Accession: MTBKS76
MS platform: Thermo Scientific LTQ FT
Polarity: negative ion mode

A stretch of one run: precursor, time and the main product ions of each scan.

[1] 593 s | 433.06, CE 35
# VS (over 50%)
400.85, 204.92
# S (15 to 50%)
347.82, 191.01
# M (4 to 15%)
414.90, 402.00, 387.93, 386.90, 386.02, 364.81, 348.90, 304.06, 207.00, 206.00, 173.01
# W (up to 4%)
396.96, 388.87, 363.78, 227.03, 192.05

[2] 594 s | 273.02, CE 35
# VS (over 50%)
204.91
# M (4 to 15%)
240.87, 206.00
# W (up to 4%)
226.95

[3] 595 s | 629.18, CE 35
# VS (over 50%)
514.07, 513.11
# S (15 to 50%)
611.07, 515.18
# M (4 to 15%)
611.96, 591.83, 582.75, 581.74, 509.16, 495.10, 467.00, 448.91, 393.12
# W (up to 4%)
560.54, 510.11, 496.10, 470.93, 332.99, 315.17, 273.32, 261.07, 231.03

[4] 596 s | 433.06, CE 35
# VS (over 50%)
400.89, 205.05
# S (15 to 50%)
347.87, 190.99
# M (4 to 15%)
414.95, 401.94, 387.01, 385.97, 365.78, 364.90, 363.89, 349.82, 348.98, 304.10, 207.01, 206.07, 172.84
# W (up to 4%)
396.91, 387.89, 370.85, 313.91, 191.96

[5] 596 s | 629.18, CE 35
# VS (over 50%)
514.05
# S (15 to 50%)
611.16, 515.06, 512.99
# M (4 to 15%)
612.11, 582.61, 510.14, 509.05, 494.98, 467.07, 448.91, 393.04
# W (up to 4%)
591.71, 581.19, 560.16, 470.06, 465.09, 421.88, 407.02, 406.00, 358.86, 287.02

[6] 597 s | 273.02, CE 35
# VS (over 50%)
204.99
# M (4 to 15%)
240.82, 205.98
# W (up to 4%)
227.95, 226.87

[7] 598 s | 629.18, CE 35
# VS (over 50%)
514.05
# S (15 to 50%)
611.12, 513.04
# M (4 to 15%)
583.19, 515.10, 508.96, 494.89, 469.94, 448.93, 393.06
# W (up to 4%)
612.17, 592.78, 584.07, 581.86, 581.20, 489.00, 447.89, 421.83, 377.00, 359.03, 261.16, 231.17

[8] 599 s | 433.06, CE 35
# VS (over 50%)
400.82, 205.04, 190.96
# S (15 to 50%)
386.83, 364.80, 348.93, 347.90, 304.15, 206.98
# M (4 to 15%)
414.93, 401.91, 396.88, 391.01, 389.74, 387.86, 386.12, 305.15, 226.91, 212.90, 206.00, 192.02, 173.05

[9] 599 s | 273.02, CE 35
# VS (over 50%)
204.92
# M (4 to 15%)
240.91, 205.90
# W (up to 4%)
226.94

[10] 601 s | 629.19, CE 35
# VS (over 50%)
514.02
# S (15 to 50%)
611.22, 515.08, 512.97
# M (4 to 15%)
581.69, 509.06, 495.12, 470.14
# W (up to 4%)
612.04, 583.81, 582.86, 545.72, 543.74, 466.95, 448.93, 393.22, 287.03, 261.07, 243.13, 230.77

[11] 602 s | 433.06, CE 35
# VS (over 50%)
400.83, 348.81, 347.78, 204.99, 190.87
# S (15 to 50%)
387.86, 385.86, 364.81, 304.05, 207.02
# M (4 to 15%)
414.56, 401.94, 388.88, 386.66, 373.79, 370.98, 365.82, 363.87, 349.96, 343.92, 191.95, 172.91

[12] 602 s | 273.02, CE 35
# VS (over 50%)
205.00
# M (4 to 15%)
240.94, 226.88, 206.09
# W (up to 4%)
228.03

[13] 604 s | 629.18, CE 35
# VS (over 50%)
514.02
# S (15 to 50%)
611.04, 515.10, 513.01
# M (4 to 15%)
612.18, 583.83, 581.83, 509.10, 495.02, 393.08
# W (up to 4%)
609.82, 582.80, 471.07, 470.21, 467.16, 448.85, 358.84, 333.04, 287.03

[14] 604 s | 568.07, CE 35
# VS (over 50%)
347.84
# S (15 to 50%)
521.88, 304.07, 207.09
# M (4 to 15%)
522.91, 520.99, 520.04, 510.86, 500.71, 484.64, 483.85, 480.71, 323.06
# W (up to 4%)
551.11, 549.99, 499.49, 478.68, 448.91, 422.88, 348.72, 325.16, 323.84

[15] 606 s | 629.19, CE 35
# VS (over 50%)
514.11
# S (15 to 50%)
611.03, 515.08, 513.10
# M (4 to 15%)
612.12, 582.78, 508.99, 467.09, 393.01
# W (up to 4%)
581.60, 495.08, 470.11, 449.16, 377.00, 286.89

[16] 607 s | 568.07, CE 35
# VS (over 50%)
347.80
# S (15 to 50%)
522.72, 521.67, 207.08
# M (4 to 15%)
549.68, 548.40, 520.79, 498.56, 484.67, 482.46, 416.03, 348.88, 325.02, 324.02, 304.14, 218.98
# W (up to 4%)
533.04, 529.93, 508.68, 483.85, 432.88, 322.97

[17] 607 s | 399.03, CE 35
# VS (over 50%)
218.87
# M (4 to 15%)
352.96, 330.65, 219.98, 160.79
# W (up to 4%)
380.95, 355.77, 353.81, 351.82

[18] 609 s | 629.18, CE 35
# VS (over 50%)
514.03
# S (15 to 50%)
611.02, 515.10, 513.00
# M (4 to 15%)
612.17, 495.07, 393.04
# W (up to 4%)
510.04, 509.14, 470.14, 467.10, 448.98, 333.12, 243.11

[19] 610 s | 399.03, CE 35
# VS (over 50%)
218.81
# M (4 to 15%)
352.99, 330.80, 219.96, 160.93
# W (up to 4%)
355.75, 354.91, 329.93, 281.07

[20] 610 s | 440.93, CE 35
# VS (over 50%)
220.98, 218.96
# S (15 to 50%)
394.84, 393.79, 372.92, 356.79, 220.07
# M (4 to 15%)
422.73, 420.99, 396.90, 395.83, 373.89, 371.90, 322.72, 288.96, 286.75, 162.94, 161.03
# W (up to 4%)
408.68, 392.79, 287.58, 191.02

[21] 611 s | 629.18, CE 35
# VS (over 50%)
514.08
# S (15 to 50%)
611.01, 515.07, 513.10
# M (4 to 15%)
509.03, 470.01, 393.06
# W (up to 4%)
612.11, 496.07, 495.00, 467.17, 377.11, 305.03, 286.98, 231.00

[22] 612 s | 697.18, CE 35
# VS (over 50%)
651.03
# M (4 to 15%)
599.38
# W (up to 4%)
651.79, 649.53, 619.02, 600.35, 592.79, 537.75, 347.75

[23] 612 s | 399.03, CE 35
# VS (over 50%)
218.84
# M (4 to 15%)
352.84, 330.94, 219.88, 160.98
# W (up to 4%)
351.97

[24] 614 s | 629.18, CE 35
# VS (over 50%)
514.03
# S (15 to 50%)
611.02, 515.08, 513.05
# M (4 to 15%)
612.07, 509.07, 495.11, 393.01
# W (up to 4%)
470.12, 467.08, 359.03, 287.08, 261.05, 243.16

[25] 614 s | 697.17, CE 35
# VS (over 50%)
650.99
# M (4 to 15%)
599.24
# W (up to 4%)
651.75, 649.88, 629.15, 593.07

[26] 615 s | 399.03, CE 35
# VS (over 50%)
218.92
# M (4 to 15%)
352.88, 331.01, 330.32, 219.91, 160.96
# W (up to 4%)
366.83, 354.74, 353.83, 351.78, 314.91

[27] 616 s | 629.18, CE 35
# VS (over 50%)
514.06
# S (15 to 50%)
611.04, 515.12, 513.06
# M (4 to 15%)
612.04, 509.06, 494.98, 393.11
# W (up to 4%)
470.14, 467.09, 333.19, 287.06, 260.98

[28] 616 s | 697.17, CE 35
# VS (over 50%)
651.01
# M (4 to 15%)
599.34, 593.00
# W (up to 4%)
651.77, 649.69, 640.78, 347.91

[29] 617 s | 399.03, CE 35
# VS (over 50%)
218.85
# M (4 to 15%)
353.94, 330.82, 330.18, 219.97, 160.99
# W (up to 4%)
355.93, 354.83, 352.82, 331.73

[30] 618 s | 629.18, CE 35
# VS (over 50%)
514.09
# S (15 to 50%)
611.00, 515.15, 513.07
# M (4 to 15%)
612.11, 509.01, 495.08, 467.15, 393.01
# W (up to 4%)
567.11, 470.07, 394.11, 287.01, 261.08, 231.13

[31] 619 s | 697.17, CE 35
# VS (over 50%)
651.03
# M (4 to 15%)
651.88, 599.26, 593.12
# W (up to 4%)
653.23, 649.54, 640.66, 347.88

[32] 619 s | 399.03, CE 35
# VS (over 50%)
218.88
# M (4 to 15%)
352.92, 330.90, 219.91, 161.01
# W (up to 4%)
354.68, 332.02, 220.88

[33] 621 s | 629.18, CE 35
# VS (over 50%)
514.06
# S (15 to 50%)
611.02, 515.19, 513.08
# M (4 to 15%)
612.12, 509.04, 495.08, 393.09
# W (up to 4%)
470.04, 467.14, 359.09, 333.07, 261.06

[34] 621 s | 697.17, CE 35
# VS (over 50%)
651.02
# M (4 to 15%)
652.09, 640.73, 600.19, 599.31, 593.07, 347.99
# W (up to 4%)
652.98, 629.18, 618.99, 601.24, 593.98, 494.02

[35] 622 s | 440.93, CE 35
# VS (over 50%)
220.88, 218.93
# S (15 to 50%)
394.77, 372.85, 356.74, 220.06, 160.94
# M (4 to 15%)
410.02, 408.82, 397.82, 396.88, 395.83, 371.76, 288.92, 288.00, 286.86, 221.83, 162.82
# W (up to 4%)
393.86, 336.98, 241.02, 191.06

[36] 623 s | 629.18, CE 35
# VS (over 50%)
514.04
# S (15 to 50%)
611.07, 514.98, 513.03
# M (4 to 15%)
509.05, 393.13
# W (up to 4%)
612.07, 496.16, 495.13, 470.06, 467.07, 377.10, 358.90, 333.07, 286.89, 261.16, 243.02

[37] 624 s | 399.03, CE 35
# VS (over 50%)
218.79
# M (4 to 15%)
366.84, 330.95, 219.89, 160.94
# W (up to 4%)
354.78, 353.10, 352.09, 340.90, 330.18, 280.91

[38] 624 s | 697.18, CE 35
# VS (over 50%)
651.07
# S (15 to 50%)
650.38
# M (4 to 15%)
619.05, 601.39, 600.41, 599.34, 593.00, 347.96
# W (up to 4%)
663.18, 654.00, 653.07, 652.31, 640.71, 628.42, 583.10, 544.70, 537.92, 534.80, 516.33, 476.80, 473.91, 270.20

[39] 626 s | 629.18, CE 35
# VS (over 50%)
514.12, 513.11
# S (15 to 50%)
611.08, 515.06
# M (4 to 15%)
612.00, 509.13, 495.09, 393.13
# W (up to 4%)
583.07, 470.07, 467.07, 260.98, 231.08

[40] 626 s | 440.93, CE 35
# VS (over 50%)
408.83, 220.78, 218.83
# S (15 to 50%)
394.93, 372.84
# M (4 to 15%)
421.86, 409.84, 406.74, 404.15, 396.81, 395.94, 393.43, 371.90, 356.92, 354.83, 336.69, 304.90, 289.03, 286.84, 219.81, 162.90, 160.98

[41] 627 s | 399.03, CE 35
# VS (over 50%)
218.91
# M (4 to 15%)
366.81, 354.81, 330.73, 219.87, 161.02
# W (up to 4%)
367.80, 353.82, 352.88, 340.85, 331.71, 329.83

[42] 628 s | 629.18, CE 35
# VS (over 50%)
514.05, 513.09
# S (15 to 50%)
611.04, 515.08
# M (4 to 15%)
612.13, 509.03, 494.95, 467.20, 449.05, 393.05
# W (up to 4%)
582.73, 470.14, 358.98, 287.03, 231.10

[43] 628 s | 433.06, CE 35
# VS (over 50%)
400.85
# S (15 to 50%)
368.85
# M (4 to 15%)
401.88
# W (up to 4%)
369.90, 347.84

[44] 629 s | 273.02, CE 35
# VS (over 50%)
240.86
# S (15 to 50%)
226.94, 204.86
# M (4 to 15%)
241.89, 172.89
# W (up to 4%)
230.98, 205.99

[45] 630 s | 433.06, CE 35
# VS (over 50%)
400.82
# S (15 to 50%)
368.93
# M (4 to 15%)
401.96
# W (up to 4%)
370.03

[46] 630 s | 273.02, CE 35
# VS (over 50%)
240.82
# S (15 to 50%)
226.79, 204.92
# M (4 to 15%)
241.93, 172.93
# W (up to 4%)
231.02

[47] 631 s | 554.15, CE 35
# VS (over 50%)
508.85, 346.90
# S (15 to 50%)
520.74, 516.64, 507.81, 478.71, 476.93, 470.85, 468.68, 348.99, 205.00
# M (4 to 15%)
522.78, 521.80, 506.81, 469.81, 466.90, 450.79, 448.79, 416.90, 347.96, 333.04, 172.83

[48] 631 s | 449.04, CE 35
# VS (over 50%)
416.72
# M (4 to 15%)
417.87, 414.80, 384.86
# W (up to 4%)
204.97

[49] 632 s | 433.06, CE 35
# VS (over 50%)
400.86
# S (15 to 50%)
368.83
# M (4 to 15%)
401.95
# W (up to 4%)
369.98

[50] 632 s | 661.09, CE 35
# VS (over 50%)
454.83
# S (15 to 50%)
599.27
# M (4 to 15%)
600.31, 422.92
# W (up to 4%)
601.36

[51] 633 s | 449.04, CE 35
# VS (over 50%)
416.82
# S (15 to 50%)
384.84
# M (4 to 15%)
417.85, 416.21
# W (up to 4%)
414.88, 204.87

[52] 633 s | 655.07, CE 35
# VS (over 50%)
448.83
# S (15 to 50%)
416.86
# M (4 to 15%)
384.75

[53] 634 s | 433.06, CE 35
# VS (over 50%)
400.82
# S (15 to 50%)
368.95
# M (4 to 15%)
401.83
# W (up to 4%)
370.10

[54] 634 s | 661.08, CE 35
# VS (over 50%)
454.90
# M (4 to 15%)
600.26, 599.26, 422.95
# W (up to 4%)
628.77

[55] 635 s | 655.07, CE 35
# VS (over 50%)
448.86
# S (15 to 50%)
416.86
# M (4 to 15%)
384.73

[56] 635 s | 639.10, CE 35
# VS (over 50%)
432.86
# S (15 to 50%)
591.88, 432.06, 400.77, 368.93
# M (4 to 15%)
607.94, 607.00, 605.42, 496.88
# W (up to 4%)
621.96, 457.88, 435.23, 282.95

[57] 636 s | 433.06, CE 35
# VS (over 50%)
400.88
# S (15 to 50%)
368.91
# M (4 to 15%)
401.89
# W (up to 4%)
370.05

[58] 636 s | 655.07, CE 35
# VS (over 50%)
448.84
# S (15 to 50%)
416.85
# M (4 to 15%)
384.84
# W (up to 4%)
622.66

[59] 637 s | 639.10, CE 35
# VS (over 50%)
432.74
# S (15 to 50%)
591.84, 400.89, 368.82
# M (4 to 15%)
605.82, 593.04, 472.79, 431.82, 400.25
# W (up to 4%)
607.70, 606.76, 574.96, 563.03, 474.40, 322.28

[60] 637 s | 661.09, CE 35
# VS (over 50%)
454.86
# M (4 to 15%)
599.34, 422.96
# W (up to 4%)
600.32
